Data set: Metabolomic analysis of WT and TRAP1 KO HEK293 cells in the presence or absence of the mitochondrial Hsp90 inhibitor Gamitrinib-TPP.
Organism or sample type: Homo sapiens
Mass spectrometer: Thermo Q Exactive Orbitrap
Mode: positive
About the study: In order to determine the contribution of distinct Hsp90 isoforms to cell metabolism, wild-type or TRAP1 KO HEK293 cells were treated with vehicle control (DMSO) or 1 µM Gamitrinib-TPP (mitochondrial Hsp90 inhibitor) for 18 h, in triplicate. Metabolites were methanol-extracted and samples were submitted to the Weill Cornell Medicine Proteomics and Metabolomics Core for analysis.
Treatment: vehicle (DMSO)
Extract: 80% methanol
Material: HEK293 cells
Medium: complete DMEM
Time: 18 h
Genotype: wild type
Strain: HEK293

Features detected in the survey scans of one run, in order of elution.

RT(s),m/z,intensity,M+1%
1262,166.061,8.7e4,-
1262,257.933,7.5e4,-
1262,150.064,7.4e4,-
1262,207.124,6.8e4,-
1262,222.099,6.6e4,-
1262,113.035,6.4e4,-
1262,91.050,5.8e4,-
1264,141.091,2.5e5,-
1264,197.103,2.5e5,-
1264,183.088,2.5e5,-
1264,76.039,2.5e5,-
1264,224.063,2.4e5,-
1264,168.113,2.2e5,-
1264,146.092,2.1e5,-
1264,176.118,1.9e5,-
1264,169.072,1.9e5,-
1264,171.088,1.9e5,-
1264,180.077,1.8e5,-
1264,155.082,1.7e5,-
1264,193.109,1.7e5,-
1264,194.104,1.7e5,-
1264,96.068,1.5e5,-
1264,111.066,1.5e5,-
1264,118.050,1.5e5,-
1264,198.135,1.4e5,-
1264,145.061,1.4e5,-
1264,141.102,1.4e5,-
1264,186.087,1.4e5,-
1264,160.072,1.4e5,-
1264,91.057,1.3e5,-
1264,191.093,1.3e5,-
1264,179.142,1.3e5,-
1264,177.087,1.3e5,-
1264,193.145,1.3e5,-
1264,132.084,1.2e5,-
1264,213.098,1.2e5,-
1264,88.039,1.2e5,-
1264,154.058,1.2e5,-
1264,118.061,1.2e5,-
1264,169.085,1.2e5,-
1264,158.129,1.2e5,-
1264,174.087,1.1e5,-
1264,153.066,1.1e5,-
1264,199.119,1.0e5,-
1264,212.151,9.9e4,-
1264,211.132,9.9e4,-
1264,173.103,9.7e4,-
1264,218.104,9.4e4,-
1264,221.103,8.9e4,-
1264,158.056,8.6e4,-
1264,180.159,8.4e4,-
1264,170.148,8.1e4,-
1264,157.145,8.1e4,-
1264,243.135,8.0e4,-
1264,236.176,7.9e4,-
1264,158.081,7.7e4,-
1264,104.034,7.1e4,-
1264,209.140,5.9e4,-
1264,234.197,5.8e4,-
1265,175.098,2.3e5,-
1265,90.055,2.3e5,-
1265,107.060,2.3e5,-
1265,127.050,2.2e5,-
1265,142.134,2.0e5,-
1265,98.060,2.0e5,-
1265,150.066,2.0e5,-
1265,115.095,1.9e5,-
1265,208.119,1.9e5,-
1265,132.066,1.8e5,-
1265,70.065,1.6e5,-
1265,132.113,1.6e5,-
1265,131.107,1.5e5,-
1265,108.056,1.5e5,-
1265,238.130,1.4e5,-
1265,195.124,1.4e5,-
1265,191.142,1.4e5,-
1265,139.112,1.2e5,-
1265,117.102,1.2e5,-
1265,169.122,1.2e5,-
1265,209.103,1.2e5,-
1265,215.158,1.2e5,-
1265,191.129,1.2e5,-
1265,211.119,1.1e5,-
1265,192.088,1.1e5,-
1265,157.086,9.4e4,-
1265,187.119,9.4e4,-
1265,159.088,9.2e4,-
1265,121.064,9.0e4,-
1265,131.045,8.9e4,-
1265,220.156,8.6e4,-
1265,107.967,8.5e4,-
1265,146.081,8.0e4,-
1265,144.138,7.4e4,-
1265,86.071,7.0e4,-
1265,183.174,6.7e4,-
1266,148.087,2.5e5,-
1266,127.098,2.4e5,-
1266,135.066,2.3e5,-
1266,181.145,2.2e5,-
1266,123.067,2.1e5,-
1266,164.093,1.8e5,-
1266,210.135,1.8e5,-
1266,125.107,1.6e5,-
1266,159.157,1.6e5,-
1266,115.075,1.6e5,-
1266,218.139,1.6e5,-
1266,151.112,1.5e5,-
1266,97.101,1.4e5,-
1266,206.104,1.4e5,-
1266,157.122,1.2e5,-
1266,151.061,1.2e5,-
1266,162.090,1.1e5,-
1266,142.123,1.1e5,-
1266,135.117,1.1e5,-
1266,144.065,9.9e4,-
1266,205.120,9.8e4,-
1266,217.119,9.7e4,-
1266,182.140,9.6e4,-
1266,143.093,9.5e4,-
1266,236.113,9.5e4,-
1266,222.135,8.9e4,-
1266,109.101,8.3e4,-
1266,189.113,8.1e4,-
1266,183.161,8.1e4,-
1266,108.068,7.6e4,-
1266,207.088,7.5e4,-
1266,185.154,6.4e4,-
1266,142.050,5.7e4,-
1267,125.092,2.3e5,-
1267,97.040,1.9e5,-
1267,139.123,1.6e5,-
1267,156.150,1.6e5,-
1267,219.135,1.4e5,-
1267,233.151,1.2e5,-
1267,171.095,1.2e5,-
1267,72.044,1.1e5,-
1267,171.138,9.0e4,-
1267,141.127,8.4e4,-
1267,147.066,8.1e4,-
1267,156.138,8.1e4,-
1267,125.060,6.7e4,-
1267,174.077,5.8e4,-
1267,131.118,5.8e4,-
1268,112.051,2.1e5,-
1268,197.165,1.5e5,-
1268,154.061,1.5e5,-
1268,177.077,1.3e5,-
1268,124.024,1.1e5,-
1268,99.044,1.1e5,-
1268,205.029,8.2e4,-
1268,139.070,5.5e4,-
1269,157.108,2.3e5,-
1269,164.082,1.8e5,-
1269,182.104,1.3e5,-
1269,112.076,1.2e5,-
1269,86.096,1.2e5,-
1269,72.081,1.2e5,-
1269,239.114,1.2e5,-
1269,139.050,1.1e5,-
1269,198.944,1.0e5,-
1269,326.305,1.0e5,-
1269,156.124,8.0e4,-
1269,142.086,7.7e4,-
1269,185.092,7.3e4,-
1269,144.024,6.9e4,-
1269,373.322,6.9e4,-
1269,136.076,6.6e4,-
1269,198.171,6.3e4,-
1269,136.022,4.5e4,-
1271,206.140,2.5e5,-
1271,100.076,2.4e5,-
1271,154.117,2.2e5,-
1271,159.076,2.1e5,-
1271,204.124,2.0e5,-
1271,195.088,2.0e5,-
1271,88.095,1.8e5,-
1271,127.075,1.8e5,-
1271,208.156,1.7e5,-
1271,137.071,1.6e5,-
1271,157.061,1.6e5,-
1271,235.167,1.4e5,-
1271,220.119,1.4e5,-
1271,163.018,1.3e5,-
1271,136.051,1.2e5,-
1271,144.102,1.1e5,-
1271,152.106,1.1e5,-
1271,124.040,1.0e5,-
1271,137.091,1.0e5,-
1271,113.060,9.4e4,-
1271,275.978,8.8e4,-
1271,259.190,8.7e4,-
1271,221.151,8.5e4,-
1271,240.925,8.5e4,-
1271,184.046,8.1e4,-
1271,139.106,7.6e4,-
1271,237.182,7.3e4,-
1271,212.103,7.2e4,-
1271,240.961,6.9e4,-
1271,111.075,6.9e4,-
1271,200.023,6.9e4,-
1271,226.130,6.5e4,-
1271,161.117,6.1e4,-
1271,187.038,6.0e4,-
1272,130.086,2.5e5,-
1272,195.136,1.5e5,-
1272,115.123,1.3e5,-
1272,125.095,1.3e5,-
1272,172.133,1.2e5,-
1272,124.078,1.1e5,-
1272,125.096,1.1e5,-
1272,137.046,1.0e5,-
1272,166.117,1.0e5,-
1272,155.107,9.2e4,-
1272,85.079,8.7e4,-
1272,86.073,7.8e4,-
1272,155.143,7.7e4,-
1272,185.165,7.6e4,-
1272,156.102,7.2e4,-
1272,159.149,7.2e4,-
1272,157.133,5.6e4,-
1273,140.002,2.4e5,-
1273,155.974,1.1e5,-
1273,158.922,7.9e4,-
1274,318.939,2.5e5,-
1274,197.001,1.8e5,-
1274,222.001,1.8e5,-
1274,132.102,1.7e5,-
1274,220.925,1.6e5,-
1274,452.880,1.6e5,-
1274,432.888,1.6e5,-
1274,142.035,1.6e5,-
1274,262.907,1.5e5,-
1274,313.983,1.5e5,-
1274,171.149,1.4e5,-
1274,454.869,1.4e5,-
1274,198.001,1.3e5,-
1274,351.937,1.2e5,-
1274,311.945,1.2e5,-
1274,375.937,1.1e5,-
1274,227.061,1.1e5,-
1274,234.077,1.1e5,-
1274,324.899,1.1e5,-
1274,158.013,9.0e4,-
1274,229.228,8.2e4,-
1274,167.049,8.0e4,-
1274,329.005,7.6e4,-
1286,149.082,1.5e5,7
1286,135.079,6.9e4,8
1288,84.081,1.1e5,5
1288,123.079,1.0e5,-
1288,161.082,6.1e4,-
1288,223.064,4.4e4,-
1288,178.109,4.1e4,-
1288,297.082,4.0e4,-
1288,166.109,3.9e4,-
1288,87.081,3.4e4,-
1288,179.093,2.6e4,-
1288,99.079,2.5e4,-
1288,82.053,2.5e4,-
1288,71.086,2.1e4,-
1288,129.127,2.1e4,-
1288,83.060,2.0e4,-
1589,84.081,1.9e5,5
1589,114.073,1.1e5,-
1589,101.096,9.3e4,-
1589,149.082,7.1e4,-
1589,129.127,2.7e4,-
1589,71.086,2.4e4,-
1589,98.096,2.4e4,-
1589,85.040,2.1e4,-
1590,124.087,1.8e5,-
1590,297.082,4.2e4,19
1590,223.064,3.7e4,-
1590,161.082,3.4e4,-
1590,73.065,1.9e4,-
1614,101.096,3.5e4,-
1615,124.087,3.6e4,9
1615,114.073,3.4e4,3
1615,297.082,2.4e4,21
1615,223.064,1.8e4,-
1615,149.082,1.7e4,-
1618,84.081,6.8e4,6
1618,87.080,3.1e4,-
